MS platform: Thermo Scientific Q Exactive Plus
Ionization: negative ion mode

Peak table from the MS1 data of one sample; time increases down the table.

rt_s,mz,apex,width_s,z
7,89.0246,6.0e5,3,-
8,116.9286,3.2e5,34,-
12,88.9880,5.5e5,2,-
14,89.0245,7.7e5,3,-
14,88.9881,6.5e5,3,-
21,89.0246,7.7e5,3,-
22,89.0245,8.2e5,5,-
23,88.9881,6.4e5,7,-
24,91.0037,1.5e5,27,-
25,88.9881,5.9e5,3,-
26,89.0245,7.9e5,2,-
26,111.0200,1.0e5,14,1
34,88.9881,6.5e5,13,-
36,89.0245,7.2e5,4,-
37,146.9661,2.9e5,24,-
38,209.9492,3.0e5,2,1
38,192.9590,3.2e5,3,1
38,306.9394,2.2e5,3,1
39,386.9395,4.8e5,2,-
39,402.9169,4.8e5,2,1
39,387.9406,2.2e5,2,-
39,388.9365,2.0e5,2,-
39,426.8834,1.3e5,2,1
39,329.8933,1.2e5,2,-
40,289.9493,9.4e5,2,1
40,175.9688,5.5e5,3,1
40,114.9887,5.1e5,3,1
40,154.9330,4.5e5,4,1
40,312.9033,4.3e5,3,1
40,198.9229,3.6e5,4,1
40,146.9613,2.6e5,3,-
40,303.9121,2.3e5,2,-
40,189.9318,2.1e5,4,-
40,284.9083,2.1e5,2,1
40,316.8986,2.0e5,2,1
40,110.9430,1.6e5,3,-
40,305.9267,1.5e5,2,-
40,328.8808,1.5e5,2,-
40,191.9465,1.5e5,3,-
40,202.9186,1.5e5,4,-
40,244.9641,1.3e5,2,-
40,131.9845,1.2e5,3,-
40,145.9418,1.1e5,4,-
40,178.9491,9.4e4,3,-
40,442.8610,8.9e4,2,-
41,260.1254,8.5e5,2,-
41,462.2105,2.9e5,3,-
41,448.1950,2.3e5,2,-
41,202.1199,1.5e5,2,-
41,232.1304,1.3e5,2,-
41,368.1941,1.2e5,2,-
41,273.1571,1.1e5,2,-
42,317.1468,6.8e5,6,-
42,161.0932,3.5e5,2,-
42,213.0859,8.7e5,3,-
42,323.0765,6.4e5,2,-
42,222.0498,4.5e5,4,-
42,231.0579,3.6e5,2,-
43,98.9559,9.6e5,2,-
43,321.9852,4.3e5,3,-
43,173.1044,3.5e5,4,-
43,257.0660,1.9e5,3,-
43,145.9498,1.8e5,4,-
43,111.0200,1.1e5,10,-
44,302.1360,4.8e5,5,-
44,203.1039,3.8e5,9,-
44,449.8343,3.0e5,3,-
44,458.0611,1.8e5,2,-
44,335.1576,9.2e4,3,-
45,284.1253,6.0e5,4,-
45,97.4396,2.5e5,7,-
46,336.1413,7.1e5,4,-
46,234.9007,4.5e5,3,-
46,113.0356,2.5e5,5,-
46,257.1257,2.5e5,4,-
46,217.1196,2.0e5,5,-
46,310.0213,9.7e5,3,-
46,114.0196,8.4e5,2,-
46,306.8350,8.2e5,5,-
46,284.0989,7.0e5,4,-
46,303.1200,5.4e5,4,-
46,222.0621,4.5e5,4,-
46,142.9751,4.3e5,4,-
46,317.0546,3.8e5,5,-
46,98.9739,3.7e5,4,-
46,178.0722,3.2e5,4,-
46,162.0409,3.1e5,8,-
46,96.9722,2.5e5,4,-
46,239.0167,1.7e5,3,-
47,155.0021,9.8e5,2,-
47,280.1041,9.7e5,4,-
47,134.9434,9.2e5,3,-
47,250.0936,9.0e5,4,-
47,255.0723,8.7e5,2,-
47,354.1061,8.6e5,5,-
47,344.8952,8.5e5,3,-
47,312.0938,7.8e5,2,-
47,197.9401,7.8e5,3,-
47,217.0479,7.8e5,2,-
47,416.1080,7.7e5,3,-
47,258.0386,7.7e5,2,-
47,331.0551,7.5e5,2,-
47,439.0867,6.9e5,5,-
47,175.0726,6.2e5,3,-
47,354.1521,6.0e5,3,-
47,307.1149,6.0e5,3,-
47,369.0678,5.9e5,5,-
47,294.0833,5.6e5,3,-
47,206.0671,5.4e5,3,-
47,164.0390,4.8e5,3,-
47,319.9346,4.8e5,3,-
47,253.0567,4.7e5,4,-
47,289.1044,4.7e5,6,-
47,250.0185,4.7e5,3,-
47,701.1909,4.7e5,2,-
47,154.9283,4.4e5,3,-
47,259.9314,4.1e5,3,-
47,211.0826,4.0e5,5,-
47,191.9835,4.0e5,3,-
47,196.0287,3.4e5,3,-
47,275.0543,3.2e5,3,-
47,279.0832,3.0e5,3,-
47,286.0701,2.9e5,3,-
47,264.1091,2.7e5,4,-
47,763.2123,2.0e5,4,-
48,113.0244,9.5e5,7,-
48,264.0728,9.2e5,4,-
48,182.9971,7.7e5,3,-
48,379.0826,6.4e5,3,-
48,325.1254,6.2e5,4,-
48,190.0723,6.1e5,5,-
48,539.1389,5.9e5,4,-
48,143.0351,5.5e5,6,-
48,219.0987,5.2e5,4,-
48,87.0086,5.1e5,2,-
48,357.1045,4.0e5,6,-
48,462.0922,3.9e5,4,-
48,213.0078,3.9e5,3,-
48,455.1524,3.6e5,4,-
48,601.1395,3.6e5,3,-
48,354.1410,3.6e5,3,-
48,392.0627,2.8e5,3,-
48,304.0789,2.5e5,3,-
48,541.1361,2.0e5,3,-
49,232.0828,8.5e5,4,-
49,387.1151,5.6e5,5,-
49,176.0024,5.4e5,3,-
49,98.0247,5.3e5,4,-
49,262.0934,3.2e5,5,-
49,332.0756,9.0e5,5,-
49,310.0784,8.3e5,4,-
49,371.1198,7.7e5,2,-
49,341.1093,7.4e5,5,-
49,480.1137,7.3e5,5,-
49,131.0351,6.4e5,8,-
49,300.0397,6.2e5,4,-
49,456.1364,4.2e5,5,-
49,549.1678,3.7e5,6,-
49,453.0656,3.2e5,8,-
49,100.0404,3.1e5,4,-
49,317.1105,2.7e5,6,-
49,247.0228,2.6e5,5,-
49,347.1210,2.4e5,6,-
50,267.0727,9.8e5,5,-
50,261.0731,9.1e5,4,-
50,339.0938,9.0e5,4,-
50,332.1101,8.8e5,3,-
50,370.1358,8.5e5,4,-
50,257.0340,8.4e5,4,-
50,276.1091,8.0e5,4,-
50,190.0360,7.9e5,4,-
50,355.0885,7.0e5,7,-
50,114.0560,6.7e5,4,-
50,333.0956,6.5e5,2,-
50,304.1153,6.3e5,4,-
50,327.0937,6.1e5,5,-
50,253.0933,5.9e5,3,-
50,352.1252,5.9e5,5,-
50,216.0880,5.7e5,3,-
50,318.0945,5.6e5,4,-
50,236.0777,5.6e5,6,-
50,360.0341,5.5e5,4,-
50,200.0680,5.3e5,4,-
50,386.0946,4.9e5,3,-
50,376.1007,4.8e5,5,-
50,252.0737,4.4e5,6,-
50,311.0623,4.4e5,4,-
50,389.1317,4.4e5,5,-
50,289.0692,4.2e5,5,-
50,311.0988,4.0e5,4,-
50,301.0793,4.0e5,4,-
50,299.0988,3.9e5,4,-
50,375.1157,3.9e5,6,-
50,244.0940,3.9e5,5,-
50,435.0913,3.4e5,5,-
50,291.0838,3.2e5,5,-
50,242.0787,3.1e5,3,-
50,348.1048,3.0e5,5,-
50,531.1566,2.7e5,4,-
50,442.1572,2.6e5,3,-
